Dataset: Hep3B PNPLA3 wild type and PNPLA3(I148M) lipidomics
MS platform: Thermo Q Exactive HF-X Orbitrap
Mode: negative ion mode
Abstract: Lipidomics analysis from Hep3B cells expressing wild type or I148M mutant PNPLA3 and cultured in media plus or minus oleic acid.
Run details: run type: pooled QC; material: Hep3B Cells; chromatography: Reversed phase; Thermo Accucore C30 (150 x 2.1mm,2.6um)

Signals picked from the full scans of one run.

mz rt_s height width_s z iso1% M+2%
492.8993 321 4.1e4 15 - - -
368.9614 322 1.0e5 25 - - -
214.5164 322 9.4e4 6 - - -
758.5879 322 6.7e4 15 - - -
560.8875 322 4.6e4 15 - - -
530.8668 322 4.6e4 17 - - -
293.1759 323 3.1e5 15 1 19 -
715.6130 323 9.3e4 17 1 55 -
285.2071 323 4.5e4 14 - - -
311.2227 323 4.0e4 20 - - -
378.9183 324 2.1e5 15 - - -
409.3111 324 7.1e4 16 - - -
550.8639 324 5.9e4 15 - - -
298.9573 324 4.8e4 15 - - -
556.8808 324 4.7e4 16 - - -
274.9768 324 4.7e4 14 - - -
566.9054 324 4.6e4 14 - - -
249.0304 324 4.1e4 10 - - -
839.6191 325 1.5e5 16 1 71 -
304.9140 325 1.3e5 12 - - -
426.1716 325 1.1e5 15 - - -
294.9504 325 1.0e5 14 - - -
508.8760 325 9.3e4 15 - - -
576.8635 325 7.8e4 18 - - -
362.9418 325 7.5e4 12 - - -
498.9178 325 7.0e4 6 - - -
236.1052 325 6.3e4 16 - - -
430.9296 325 4.9e4 13 - - -
425.3062 325 4.9e4 12 - - -
231.9854 325 4.6e4 15 - - -
204.9700 325 4.2e4 16 - - -
686.8387 325 4.2e4 15 - - -
381.1739 326 3.4e5 12 1 24 -
735.5819 326 3.2e5 15 1 51 41
742.6321 326 2.7e5 17 1 43 15
514.8931 326 1.8e5 13 - - -
446.9056 326 1.8e5 15 - - -
357.2800 326 1.7e5 8 1 30 -
242.9433 326 1.7e5 22 - - -
582.8803 326 1.1e5 15 - - -
452.9228 326 1.1e5 17 - - -
440.8887 326 9.9e4 14 - - -
829.5928 326 8.3e4 14 1 66 -
372.9014 326 8.1e4 7 - - -
588.8977 326 7.9e4 14 - - -
417.2237 326 7.0e4 8 - - -
650.8684 326 6.5e4 14 - - -
760.5863 326 6.3e4 22 - - -
723.6262 326 5.6e4 7 - - -
462.8797 326 5.4e4 15 - - -
242.1758 326 5.2e4 18 - - -
297.1620 326 5.1e4 15 - - -
407.1688 326 5.0e4 20 - - -
326.1876 326 5.0e4 22 - - -
761.6022 326 5.0e4 12 - - -
400.9091 326 5.0e4 15 - - -
215.1285 326 4.9e4 20 - - -
394.8916 326 4.6e4 14 - - -
315.2539 326 4.5e4 17 - - -
791.6135 326 4.4e4 16 - - -
436.9490 326 4.2e4 8 - - -
644.8516 326 4.2e4 18 - - -
527.3376 326 4.1e4 13 - - -
211.0971 326 4.0e4 17 - - -
316.9477 326 3.2e5 15 - - -
327.2540 326 3.1e5 11 1 19 -
271.0160 326 3.1e5 26 - - -
397.1687 326 2.8e5 9 1 19 -
481.3323 326 2.0e5 15 1 34 -
264.9343 326 2.0e5 16 - - -
743.5948 326 1.9e5 13 1 58 -
473.2826 326 1.7e5 16 1 32 -
563.5044 326 1.6e5 9 1 43 -
349.2361 326 1.1e5 6 - - -
300.9751 326 8.7e4 13 - - -
299.9190 326 7.9e4 10 - - -
348.9539 326 7.0e4 12 - - -
766.6216 326 6.7e4 14 - - -
424.9113 326 6.4e4 5 - - -
411.2065 326 6.2e4 9 - - -
288.9365 326 6.1e4 16 - - -
662.4227 326 5.9e4 5 - - -
585.4870 326 5.8e4 5 - - -
618.8515 326 5.8e4 6 - - -
302.8294 326 5.0e4 6 - - -
482.8764 326 4.8e4 15 - - -
598.8549 326 4.3e4 15 - - -
262.0748 326 4.3e4 18 - - -
310.9310 328 1.7e5 16 - - -
533.2920 354 4.5e4 7 1 35 -
622.4092 356 6.4e4 17 - - -
534.3566 361 1.8e5 8 1 29 -
596.3936 361 1.4e5 17 1 35 9
508.3408 363 1.9e5 8 1 31 8
210.9688 365 5.6e4 42 - - -
300.0965 370 1.8e5 99 1 16 -
736.5856 370 9.3e4 29 - - -
743.6357 370 6.8e4 31 - - -
859.5880 371 1.7e5 16 1 57 21
811.5825 371 7.8e4 17 1 49 -
